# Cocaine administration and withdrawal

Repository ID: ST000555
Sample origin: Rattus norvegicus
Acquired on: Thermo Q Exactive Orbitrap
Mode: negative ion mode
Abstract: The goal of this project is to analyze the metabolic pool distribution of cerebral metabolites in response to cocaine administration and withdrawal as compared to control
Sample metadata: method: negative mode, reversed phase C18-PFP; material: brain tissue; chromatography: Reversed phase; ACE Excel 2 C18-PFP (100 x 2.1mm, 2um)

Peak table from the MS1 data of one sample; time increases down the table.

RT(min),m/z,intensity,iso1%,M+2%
5.19,384.1,9.3e3,-,-
5.19,673.4,7.5e3,-,-
5.19,360.3,7.3e3,-,-
5.19,848.7,6.1e3,-,-
5.19,489.4,6.0e3,-,-
5.19,770.6,5.8e3,-,-
5.19,377.3,5.7e3,-,-
5.19,370.3,1.6e4,-,-
5.19,453.2,1.2e4,-,-
5.19,751.6,1.1e4,44,-
5.19,947.6,9.9e3,-,-
5.19,840.9,7.3e3,-,-
5.19,820.7,6.4e3,-,-
5.19,970.5,5.9e3,-,-
5.20,267.3,2.3e4,-,-
5.20,166.9,1.2e4,-,-
5.20,878.6,1.0e4,-,-
5.20,388.2,1.0e4,-,-
5.20,958.9,9.3e3,-,-
5.20,788.8,7.8e3,-,-
5.20,768.3,6.6e3,-,-
5.20,823.8,6.3e3,-,-
5.20,482.4,5.6e3,-,-
5.21,277.2,3.6e4,-,-
5.21,562.8,3.6e4,-,-
5.21,387.1,1.9e4,-,-
5.21,343.3,1.5e4,-,-
5.21,372.4,1.4e4,-,-
5.21,541.3,1.1e4,-,-
5.21,294.4,8.9e3,-,-
5.21,825.0,8.8e3,-,-
5.21,903.3,8.7e3,-,-
5.21,984.0,8.4e3,-,-
5.21,195.2,7.0e3,-,-
5.21,885.6,6.6e3,-,-
5.21,307.2,6.5e3,-,-
5.21,257.2,6.3e3,-,-
5.21,869.4,6.1e3,-,-
5.21,803.9,6.0e3,-,-
5.21,973.8,5.9e3,-,-
5.21,690.3,5.8e3,-,-
5.21,461.4,2.6e4,-,-
5.21,340.4,1.7e4,-,-
5.21,945.9,1.4e4,51,-
5.21,624.9,1.0e4,-,-
5.21,958.1,8.0e3,-,-
5.21,421.2,7.8e3,-,-
5.21,479.3,6.7e3,-,-
5.21,872.2,6.3e3,-,-
5.21,326.7,5.9e3,-,-
5.22,261.3,3.8e4,-,-
5.22,403.2,3.0e4,-,-
5.22,358.2,2.6e4,-,-
5.22,373.3,1.7e4,-,-
5.22,315.3,1.6e4,-,-
5.22,464.5,1.4e4,-,-
5.22,322.4,1.2e4,-,-
5.22,818.6,1.1e4,-,-
5.22,565.3,9.9e3,-,-
5.22,306.1,8.1e3,-,-
5.22,937.2,7.2e3,-,-
5.22,486.8,7.2e3,-,-
5.22,490.3,7.0e3,-,-
5.22,525.1,6.1e3,-,-
5.22,643.4,5.7e3,-,-
5.23,371.1,2.0e4,-,-
5.23,450.8,1.8e4,39,-
5.23,649.8,1.2e4,-,-
5.23,438.6,1.2e4,-,-
5.23,368.3,1.1e4,-,-
5.23,602.6,1.1e4,-,-
5.23,238.3,1.1e4,-,-
5.23,158.2,1.0e4,-,-
5.23,820.3,1.0e4,-,-
5.23,798.7,1.0e4,-,-
5.23,584.0,8.8e3,-,-
5.23,164.1,8.5e3,-,-
5.23,926.2,8.3e3,-,-
5.23,589.2,7.5e3,-,-
5.23,349.3,7.5e3,-,-
5.23,509.3,5.8e3,-,-
5.23,663.2,2.5e4,-,-
5.23,945.0,2.1e4,-,-
5.23,685.4,1.7e4,55,-
5.23,466.0,1.5e4,-,-
5.23,538.2,1.4e4,-,-
5.23,284.4,1.4e4,-,-
5.23,603.7,1.3e4,-,-
5.23,962.6,1.2e4,-,-
5.23,651.5,1.2e4,-,-
5.23,953.6,1.2e4,-,-
5.23,585.1,1.1e4,-,-
5.23,243.2,1.1e4,-,-
5.23,983.1,1.1e4,-,-
5.23,161.1,1.1e4,-,-
5.23,908.8,1.1e4,-,-
5.23,993.9,1.1e4,92,-
5.23,526.2,1.0e4,-,-
5.23,964.1,9.8e3,70,-
5.23,531.3,9.8e3,-,-
5.23,443.3,9.4e3,-,-
5.23,289.1,9.3e3,-,-
5.23,574.9,9.2e3,-,-
5.23,823.5,9.1e3,-,-
5.23,996.7,8.2e3,-,-
5.23,900.2,7.7e3,-,-
5.23,670.9,7.6e3,-,-
5.23,135.0,7.1e3,-,-
5.23,711.1,6.9e3,-,-
5.23,680.4,6.9e3,-,-
5.23,898.8,6.8e3,-,-
5.23,689.6,6.4e3,-,-
5.24,449.0,2.9e4,-,-
5.24,435.3,2.2e4,-,-
5.24,727.2,2.0e4,32,-
5.24,457.4,1.7e4,-,-
5.24,440.4,1.6e4,-,-
5.24,956.3,1.5e4,-,-
5.24,521.5,1.4e4,-,-
5.24,789.5,1.3e4,-,-
5.24,396.4,1.2e4,-,-
5.24,659.2,1.2e4,-,-
5.24,730.7,1.2e4,-,-
5.24,987.3,1.2e4,-,-
5.24,459.2,1.1e4,-,-
5.24,722.5,1.1e4,-,-
5.24,976.5,1.0e4,-,-
5.24,571.7,9.6e3,-,-
5.24,454.4,9.5e3,-,-
5.24,650.9,9.3e3,-,-
5.24,491.4,8.9e3,-,-
5.24,666.7,7.6e3,-,-
5.24,838.3,6.0e3,-,-
5.25,569.2,3.4e4,-,-
5.25,364.8,3.1e4,35,-
5.25,864.3,2.6e4,-,-
5.25,646.6,2.1e4,-,-
5.25,462.3,2.0e4,-,-
5.25,323.3,1.5e4,-,-
5.25,348.3,1.5e4,-,-
5.25,720.6,1.4e4,-,-
5.25,328.1,1.4e4,-,-
5.25,425.2,1.4e4,-,-
5.25,582.7,1.3e4,-,-
5.25,404.3,1.2e4,-,-
5.25,577.3,1.2e4,-,-
5.25,423.2,1.2e4,-,-
5.25,448.1,1.1e4,-,-
5.25,367.3,1.1e4,-,-
5.25,749.5,1.1e4,-,-
5.25,390.2,8.2e3,-,-
5.25,480.4,7.8e3,-,-
5.25,487.4,7.3e3,-,-
5.25,880.1,7.3e3,-,-
5.25,842.4,7.2e3,-,-
5.25,479.7,7.2e3,-,-
5.25,553.2,7.1e3,-,-
5.25,829.9,6.8e3,-,-
5.25,655.0,6.7e3,-,-
5.25,293.3,3.3e4,-,-
5.25,687.6,3.1e4,-,-
5.25,966.3,1.9e4,-,-
5.25,568.5,1.6e4,-,-
5.25,886.9,1.5e4,-,-
5.25,439.3,1.5e4,-,-
5.25,564.4,1.4e4,-,-
5.25,985.3,1.2e4,-,-
5.25,473.4,1.1e4,-,-
5.25,958.5,8.4e3,-,-
5.25,710.5,7.7e3,-,-
5.25,884.7,7.5e3,-,-
5.25,455.5,7.3e3,-,-
5.25,393.8,7.0e3,-,-
5.25,755.6,6.7e3,67,-
5.25,935.5,5.9e3,-,-
5.26,401.0,2.5e4,-,-
5.26,415.1,2.1e4,-,-
5.26,963.0,1.5e4,-,-
5.26,758.6,1.4e4,-,-
5.26,384.2,1.3e4,-,-
5.26,567.4,1.2e4,-,-
5.26,959.0,1.2e4,-,-
5.26,472.3,9.7e3,-,-
5.26,981.4,9.5e3,-,-
5.26,921.8,9.1e3,-,-
5.26,923.4,8.9e3,-,-
5.26,949.6,8.6e3,-,-
5.26,564.7,7.8e3,-,-
5.26,690.9,6.9e3,-,-
5.26,610.0,6.9e3,-,-
5.26,792.9,5.8e3,-,-
5.27,263.3,3.4e4,-,-
5.27,359.4,3.2e4,-,-
5.27,821.5,2.6e4,-,-
5.27,295.3,1.9e4,-,-
5.27,835.6,1.4e4,-,-
5.27,264.4,1.4e4,-,-
5.27,896.9,1.4e4,41,-
5.27,716.6,1.2e4,-,-
5.27,965.4,1.2e4,-,-
